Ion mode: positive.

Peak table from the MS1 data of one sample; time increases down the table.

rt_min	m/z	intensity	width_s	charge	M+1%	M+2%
14.75	241.889	2.8e1	5	-	-	-
14.75	114.018	8.1e0	3	-	-	-
14.75	498.508	8.1e0	4	-	-	-
14.76	311.265	1.2e1	3	-	-	-
14.76	638.665	5.1e0	5	-	-	-
14.77	100.015	2.1e1	5	-	-	-
14.77	634.606	1.2e1	4	-	-	-
14.77	584.479	7.9e0	6	-	-	-
14.77	542.212	4.2e0	4	-	-	-
14.78	112.516	3.7e1	8	-	-	-
14.78	113.967	1.4e1	3	-	-	-
14.78	137.966	9.1e0	4	-	-	-
14.78	496.496	9.1e0	3	-	-	-
14.78	113.120	4.1e0	3	-	-	-
14.79	241.884	3.1e1	9	-	-	-
14.79	144.989	2.3e1	4	-	-	-
14.79	660.652	7.1e0	4	-	-	-
14.80	145.955	2.7e1	5	-	-	-
14.80	313.275	2.0e1	4	-	-	-
14.80	541.190	1.7e1	10	-	-	-
14.80	548.518	1.2e1	3	-	-	-
14.80	131.532	4.1e0	4	-	-	-
14.81	447.250	4.3e1	6	-	-	-
14.81	518.469	1.0e1	6	-	-	-
14.81	600.562	6.1e0	3	-	-	-
14.81	111.368	4.1e0	5	-	-	-
14.82	223.992	4.5e1	7	-	-	-
14.82	492.459	1.3e1	3	-	-	-
14.82	618.594	1.1e1	4	-	-	-
14.82	927.245	1.1e1	5	-	-	-
14.82	593.569	8.1e0	6	-	-	-
14.83	283.282	6.1e0	4	-	-	-
14.84	536.507	1.5e1	2	-	-	-
14.84	270.106	9.1e0	3	-	-	-
14.84	609.598	6.1e0	5	-	-	-
14.85	586.515	4.1e0	4	-	-	-
14.86	140.956	1.1e1	4	-	-	-
14.86	478.435	7.1e0	4	-	-	-
14.86	483.266	5.1e0	3	-	-	-
14.87	284.912	4.4e1	7	-	-	-
14.87	539.192	1.5e1	4	-	-	-
14.87	244.892	1.4e1	7	-	-	-
14.87	562.518	1.2e1	4	-	-	-
14.87	258.909	1.0e1	4	-	-	-
14.87	113.960	1.5e1	4	-	-	-
14.87	500.518	7.1e0	3	-	-	-
14.88	622.639	1.2e1	5	-	-	-
14.88	113.513	1.1e1	3	-	-	-
14.88	512.512	1.0e1	3	-	-	-
14.88	448.254	1.0e1	5	-	-	-
14.88	493.751	4.1e0	3	-	-	-
14.89	338.341	1.5e1	8	-	-	-
14.89	256.918	1.4e1	2	-	-	-
14.89	224.996	1.2e1	4	-	-	-
14.89	570.465	1.0e1	4	-	-	-
14.89	112.967	9.1e0	9	-	-	-
14.89	140.470	9.1e0	6	-	-	-
14.89	160.984	6.1e0	6	-	-	-
14.89	271.086	5.1e0	7	-	-	-
14.90	144.986	3.8e1	6	-	-	-
14.90	510.493	1.5e1	4	-	-	-
14.91	111.924	1.4e1	2	-	-	-
14.92	600.564	5.7e0	5	-	-	-
14.93	142.990	3.4e1	5	-	-	-
14.93	114.017	1.9e1	8	-	-	-
14.93	215.883	9.1e0	4	-	-	-
14.93	567.567	8.1e0	4	-	-	-
14.93	507.465	6.1e0	5	-	-	-
14.93	596.597	1.3e1	4	-	-	-
14.93	101.969	1.0e1	8	-	-	-
14.93	662.634	9.1e0	5	-	-	-
14.93	393.814	5.1e0	7	-	-	-
14.94	101.509	2.2e1	12	-	-	-
14.95	562.529	1.6e1	15	-	-	-
14.95	576.533	1.5e1	5	-	-	-
14.95	566.550	1.3e1	2	-	-	-
14.95	137.972	1.0e1	6	-	-	-
14.96	580.569	1.2e1	4	-	-	-
14.96	560.523	8.1e0	5	-	-	-
14.97	101.071	3.7e1	16	-	-	-
14.97	522.498	1.8e1	4	-	-	-
14.97	291.882	1.3e1	4	-	-	-
14.97	642.590	1.2e1	4	-	-	-
14.97	112.091	9.7e0	5	-	-	-
14.98	508.486	1.7e1	3	-	-	-
14.98	274.903	1.0e1	4	-	-	-
14.98	149.018	8.1e0	4	-	-	-
14.98	306.902	4.1e0	5	-	-	-
14.98	113.967	2.6e1	5	-	-	-
14.98	146.987	1.5e1	4	-	-	-
14.98	111.742	7.5e0	4	-	-	-
14.99	286.903	2.1e1	3	-	-	-
14.99	158.972	1.9e1	4	-	-	-
14.99	109.520	1.4e1	8	-	-	-
14.99	505.239	1.4e1	3	-	-	-
14.99	111.903	1.0e1	4	-	-	-
14.99	247.883	9.8e0	4	-	-	-
15.00	620.601	1.7e1	3	-	-	-
15.00	102.129	1.3e1	12	-	-	-
15.00	509.495	1.0e1	4	-	-	-
15.00	623.627	1.0e1	5	-	-	-
15.00	301.160	5.6e0	4	-	-	-
15.01	101.505	2.9e1	7	-	-	-
15.01	494.809	2.2e1	4	-	-	-
15.01	468.433	1.3e1	4	-	-	-
15.01	147.931	5.9e0	4	-	-	-
15.02	637.300	1.6e1	3	-	-	-
15.02	167.990	1.2e1	5	-	-	-
15.03	101.073	4.6e1	4	-	-	-
15.03	687.671	7.1e0	5	-	-	-
15.04	115.966	4.4e1	13	-	-	-
15.04	117.959	2.3e1	8	-	-	-
15.04	149.023	1.3e1	6	-	-	-
15.04	102.504	1.1e1	6	-	-	-
15.04	240.890	1.1e1	5	-	-	-
15.04	577.554	1.0e1	4	-	-	-
15.04	112.911	8.1e0	4	-	-	-
15.05	566.558	2.5e1	6	-	-	-
15.05	156.993	2.1e1	7	-	-	-
15.05	183.967	2.0e1	4	-	-	-
15.05	494.471	1.9e1	11	-	-	-
15.05	113.516	1.4e1	9	-	-	-
15.06	606.579	1.5e1	5	-	-	-
15.06	161.978	1.0e1	7	-	-	-
15.06	535.518	9.1e0	4	-	-	-
15.07	113.965	3.5e1	10	-	-	-
15.07	256.912	3.3e1	5	-	-	-
15.07	548.512	2.1e1	9	-	-	-
15.07	546.497	1.7e1	6	-	-	-
15.07	640.171	6.1e0	4	-	-	-
15.08	100.960	2.5e1	19	-	-	-
15.08	103.957	1.7e1	12	-	-	-
15.08	207.024	1.0e1	5	-	-	-
15.08	126.968	8.1e0	6	-	-	-
15.09	578.567	1.8e1	9	-	-	-
15.09	111.744	8.1e0	6	-	-	-
15.09	101.008	3.9e1	10	-	-	-
15.09	507.276	1.4e1	3	-	-	-
15.10	101.010	4.1e1	37	-	-	-
15.10	286.907	2.9e1	6	-	-	-
15.10	538.542	2.5e1	7	-	-	-
15.10	485.289	6.1e0	3	-	-	-
15.11	506.469	2.0e1	3	-	-	-
15.11	102.508	1.4e1	10	-	-	-
15.12	453.784	3.9e1	12	-	-	-
15.12	102.125	1.8e1	4	-	-	-
15.12	157.082	7.1e0	7	-	-	-
15.13	618.597	1.7e1	5	-	-	-
15.13	282.913	1.4e1	7	-	-	-
15.13	402.839	1.0e1	6	-	-	-
15.14	146.985	2.5e1	7	-	-	-
15.14	524.520	2.4e1	10	-	-	-
15.14	538.532	2.3e1	9	-	-	-
15.14	540.543	2.1e1	8	-	-	-
15.14	113.516	1.4e1	8	-	-	-
15.14	178.994	1.3e1	5	-	-	-
15.14	630.620	1.0e1	6	-	-	-
15.14	628.565	8.1e0	5	-	-	-
15.14	495.465	6.3e0	6	-	-	-
15.14	680.648	5.1e0	3	-	-	-
15.15	608.605	2.6e1	4	-	-	-
15.15	102.129	2.3e1	10	-	-	-
15.15	110.521	1.0e1	3	-	-	-
15.15	586.536	9.1e0	4	-	-	-
15.15	241.885	4.4e1	12	-	-	-
15.15	715.193	1.8e1	6	-	-	-
15.15	140.960	1.7e1	3	-	-	-
15.15	622.644	1.5e1	3	-	-	-
15.15	207.015	1.1e1	5	-	-	-
15.16	554.570	2.6e1	3	-	-	-
15.16	494.810	2.4e1	4	-	-	-
15.16	620.611	2.0e1	9	-	-	-
15.16	112.971	1.7e1	6	-	-	-
15.16	124.961	1.2e1	5	-	-	-
15.16	583.595	8.1e0	5	-	-	-
15.17	165.990	4.4e1	10	-	-	-
15.17	142.992	3.8e1	8	-	-	-
15.17	508.481	2.6e1	4	-	-	-
15.17	302.899	1.8e1	7	-	-	-
15.17	258.904	1.8e1	4	-	-	-
15.17	482.460	1.6e1	4	-	-	-
15.17	712.639	8.1e0	4	-	-	-
15.17	458.472	7.7e0	5	-	-	-
15.18	113.968	3.3e1	4	-	-	-
15.18	117.959	2.3e1	3	-	-	-
15.18	313.903	2.1e1	5	-	-	-
15.18	244.885	2.1e1	6	-	-	-
15.18	101.964	1.6e1	8	-	-	-
15.18	656.625	1.1e1	6	-	-	-
15.19	101.508	4.5e1	15	-	-	-
15.19	117.963	2.5e1	15	-	-	-
15.19	548.519	2.4e1	5	-	-	-
15.19	594.600	2.4e1	8	-	-	-
15.19	532.491	1.2e1	5	-	-	-
15.20	634.608	1.9e1	5	-	-	-
15.20	582.594	1.7e1	7	-	-	-
15.20	664.673	1.1e1	2	-	-	-
15.20	497.479	1.0e1	4	-	-	-
15.20	621.610	1.4e1	4	-	-	-
15.21	114.016	2.8e1	16	-	-	-
15.21	100.955	2.3e1	8	-	-	-
15.21	112.093	1.1e1	7	-	-	-
15.22	496.496	1.9e1	5	-	-	-
15.22	185.990	1.3e1	6	-	-	-
15.23	562.537	2.3e1	6	-	-	-
15.23	100.075	9.1e0	4	-	-	-
15.24	245.883	4.4e1	3	-	-	-
15.24	286.905	3.1e1	8	-	-	-
15.24	548.512	2.1e1	6	-	-	-
15.24	178.988	1.4e1	5	-	-	-
15.24	125.976	1.0e1	6	-	-	-
15.24	112.834	6.1e0	5	-	-	-
15.25	142.990	3.7e1	6	-	-	-
15.25	610.625	2.4e1	5	-	-	-
15.25	534.501	1.8e1	6	-	-	-
15.25	124.968	8.1e0	10	-	-	-
15.25	634.630	2.7e1	5	-	-	-
15.25	522.493	2.3e1	2	-	-	-
15.25	244.885	1.9e1	6	-	-	-
15.25	659.637	9.1e0	6	-	-	-
15.26	453.777	3.2e1	5	-	-	-
15.26	492.452	1.4e1	4	-	-	-
15.26	570.467	1.2e1	3	-	-	-
15.26	111.566	6.1e0	6	-	-	-
15.27	138.977	3.5e1	20	-	-	-
15.27	494.461	1.9e1	5	-	-	-
15.28	282.913	1.3e1	8	-	-	-
15.28	646.602	1.2e1	4	-	-	-
15.28	105.957	1.1e1	6	-	-	-
15.28	456.449	7.1e0	3	-	-	-
15.29	576.554	2.8e1	5	-	-	-
15.29	550.538	2.8e1	11	-	-	-
15.29	117.960	2.2e1	12	-	-	-
15.29	551.535	1.6e1	6	-	-	-
15.29	658.634	1.4e1	6	-	-	-
15.29	533.489	9.1e0	3	-	-	-
15.29	688.652	8.5e0	3	-	-	-
15.29	605.559	8.3e0	3	-	-	-
15.29	304.886	8.1e0	4	-	-	-
15.30	556.173	2.4e1	5	-	-	-
15.30	636.620	1.8e1	5	-	-	-
15.30	503.120	1.2e1	3	-	-	-
15.31	101.508	3.9e1	26	-	-	-
15.31	555.175	3.7e1	3	-	-	-
15.31	519.131	3.7e1	2	-	-	-
15.31	355.070	1.4e1	4	-	-	-
15.31	525.520	1.2e1	7	-	-	-
15.31	526.519	2.3e1	6	-	-	-
15.31	539.520	1.2e1	4	-	-	-
15.31	518.470	1.1e1	5	-	-	-
15.31	661.703	4.9e0	5	-	-	-
15.32	520.482	2.1e1	7	-	-	-
15.32	602.559	2.0e1	3	-	-	-
15.33	241.889	3.9e1	7	-	-	-
15.33	540.539	3.4e1	4	-	-	-
15.33	510.494	2.8e1	5	-	-	-
15.33	610.645	1.8e1	5	-	-	-
15.33	480.455	1.2e1	4	-	-	-
15.33	619.620	1.1e1	5	-	-	-
15.34	113.965	3.9e1	11	-	-	-
15.34	576.548	3.0e1	13	-	-	-
15.34	451.793	1.3e1	6	-	-	-
15.34	101.963	1.1e1	8	-	-	-
15.34	675.649	8.1e0	3	-	-	-
15.35	538.518	3.2e1	6	-	-	-
15.35	313.904	2.2e1	9	-	-	-
15.35	569.562	1.5e1	4	-	-	-
15.36	165.993	3.6e1	21	-	-	-
15.36	163.992	1.5e1	6	-	-	-
15.37	114.016	2.6e1	14	-	-	-
15.37	628.565	2.1e1	3	-	-	-
15.37	553.540	1.8e1	5	-	-	-
15.38	245.885	3.8e1	5	-	-	-
15.39	578.563	3.2e1	4	-	-	-
15.39	636.634	2.3e1	3	-	-	-
15.39	648.637	2.2e1	4	-	-	-
15.40	552.543	3.1e1	9	-	-	-
15.41	622.619	2.9e1	6	-	-	-
15.41	546.499	2.1e1	4	-	-	-
15.41	113.516	1.6e1	15	-	-	-
15.41	506.479	1.5e1	5	-	-	-
15.41	125.972	1.3e1	4	-	-	-
15.41	605.572	1.2e1	4	-	-	-
15.41	656.623	1.1e1	3	-	-	-
15.42	534.506	2.6e1	8	-	-	-
15.42	617.608	1.2e1	4	-	-	-
15.42	536.517	3.1e1	10	-	-	-
15.42	606.588	3.1e1	9	-	-	-
15.42	563.537	1.7e1	4	-	-	-
15.42	547.516	1.0e1	5	-	-	-
15.42	111.694	7.5e0	3	-	-	-
15.42	661.655	7.1e0	5	-	-	-
15.43	102.129	1.9e1	7	-	-	-
15.43	273.162	1.3e1	4	-	-	-
15.44	142.989	3.3e1	9	-	-	-
15.44	566.559	3.1e1	8	-	-	-
15.44	112.085	1.2e1	7	-	-	-
15.44	716.175	1.1e1	4	-	-	-
15.45	105.955	9.1e0	3	-	-	-
15.45	111.630	6.1e0	5	-	-	-
15.46	217.110	1.1e1	4	-	-	-
15.46	513.522	9.1e0	3	-	-	-
15.46	111.713	8.1e0	4	-	-	-
15.47	564.549	3.5e1	11	-	-	-
15.47	620.617	2.6e1	8	-	-	-
15.47	568.576	2.5e1	6	-	-	-
15.47	304.893	7.1e0	4	-	-	-
15.47	102.506	1.3e1	16	-	-	-
15.47	575.539	1.1e1	6	-	-	-
15.48	578.570	2.4e1	6	-	-	-
15.48	632.597	1.8e1	8	-	-	-
15.49	113.963	3.5e1	4	-	-	-
15.49	548.515	3.0e1	6	-	-	-
15.49	588.542	2.5e1	6	-	-	-
15.49	660.640	2.0e1	6	-	-	-
15.49	125.972	1.2e1	6	-	-	-
15.49	383.277	1.1e1	5	-	-	-
15.49	689.686	9.1e0	4	-	-	-
15.49	110.520	8.1e0	3	-	-	-
15.49	111.762	8.1e0	4	-	-	-
15.50	610.620	2.2e1	6	1	59	-
15.50	182.190	1.6e1	5	-	-	-
15.50	228.193	1.0e1	4	-	-	-
15.50	714.675	8.1e0	5	-	-	-
15.51	138.976	2.5e1	3	-	-	-
15.51	512.519	2.0e1	8	-	-	-
15.51	535.499	1.4e1	4	-	-	-
15.51	183.970	1.4e1	5	-	-	-
15.51	163.991	1.1e1	4	-	-	-
15.51	663.445	8.2e0	3	-	-	-
15.52	592.582	4.1e1	8	-	-	-
15.52	636.643	2.4e1	4	-	-	-
15.52	103.958	2.4e1	35	-	-	-
15.52	286.906	2.3e1	8	-	-	-
15.52	581.572	1.6e1	5	-	-	-
15.53	302.910	1.3e1	3	-	-	-
15.53	928.229	1.2e1	5	-	-	-
15.53	552.549	3.8e1	7	-	-	-
15.53	634.631	2.9e1	5	-	-	-
15.53	618.603	2.1e1	4	1	62	-
15.53	715.185	2.0e1	7	-	-	-
15.53	525.528	1.3e1	3	-	-	-
15.53	109.517	1.2e1	16	-	-	-
15.54	113.966	3.9e1	17	-	-	-
15.54	562.524	3.3e1	3	-	-	-
15.54	494.803	2.6e1	9	-	-	-
15.54	124.962	1.3e1	7	-	-	-
15.55	538.530	4.1e1	8	1	47	-
15.55	112.092	1.4e1	4	-	-	-
15.55	466.416	1.1e1	3	-	-	-
15.55	391.292	1.0e1	4	-	-	-
15.55	641.595	9.1e0	5	-	-	-
15.56	536.520	3.9e1	7	1	44	-
15.56	524.516	3.4e1	14	-	-	-
15.56	622.627	3.2e1	7	-	-	-
15.56	496.482	2.6e1	9	-	-	-
15.56	549.517	1.9e1	7	-	-	-
15.56	101.966	1.2e1	3	-	-	-
15.56	726.639	1.0e1	6	-	-	-
15.57	592.571	3.3e1	5	-	-	-
15.57	339.343	3.0e1	3	-	-	-
15.57	494.461	2.3e1	3	-	-	-
15.57	676.688	1.3e1	4	-	-	-
15.57	679.681	1.2e1	2	-	-	-
15.57	113.513	1.1e1	3	-	-	-
15.57	171.154	6.1e0	5	-	-	-
15.58	632.625	2.4e1	5	-	-	-
15.58	185.114	5.1e0	4	-	-	-
15.58	598.622	1.2e1	4	-	-	-
15.59	577.552	2.3e1	6	-	-	-
15.59	569.580	1.3e1	5	-	-	-
15.59	573.506	1.1e1	4	-	-	-
15.59	172.986	1.0e1	7	-	-	-
15.60	142.989	3.0e1	4	-	-	-
15.60	302.905	1.9e1	5	-	-	-
15.60	509.496	1.5e1	4	-	-	-
15.60	570.605	1.0e1	5	-	-	-
15.61	580.591	3.5e1	6	-	-	-
15.61	676.669	1.9e1	4	-	-	-
15.61	563.531	1.3e1	6	-	-	-
15.61	595.576	1.2e1	5	-	-	-
15.61	663.453	7.1e0	4	-	-	-
15.62	100.962	1.8e1	5	-	-	-
15.62	527.582	5.1e0	5	-	-	-
15.63	592.585	3.6e1	3	-	-	-
15.63	606.590	3.0e1	10	-	-	-
15.63	677.669	1.7e1	3	-	-	-
15.63	468.464	1.2e1	7	-	-	-
15.63	285.908	9.1e0	4	-	-	-
15.64	552.544	4.1e1	7	-	-	-
15.64	522.502	3.3e1	8	-	-	-
15.64	632.601	2.2e1	4	-	-	-
15.64	508.490	2.0e1	6	-	-	-
15.64	565.546	2.0e1	9	-	-	-
15.64	637.638	1.7e1	4	-	-	-
15.64	117.963	1.4e1	4	-	-	-
15.64	595.599	1.2e1	3	-	-	-
15.64	102.091	9.8e0	5	-	-	-
15.64	112.733	4.1e0	5	-	-	-
15.64	548.519	3.0e1	4	-	-	-
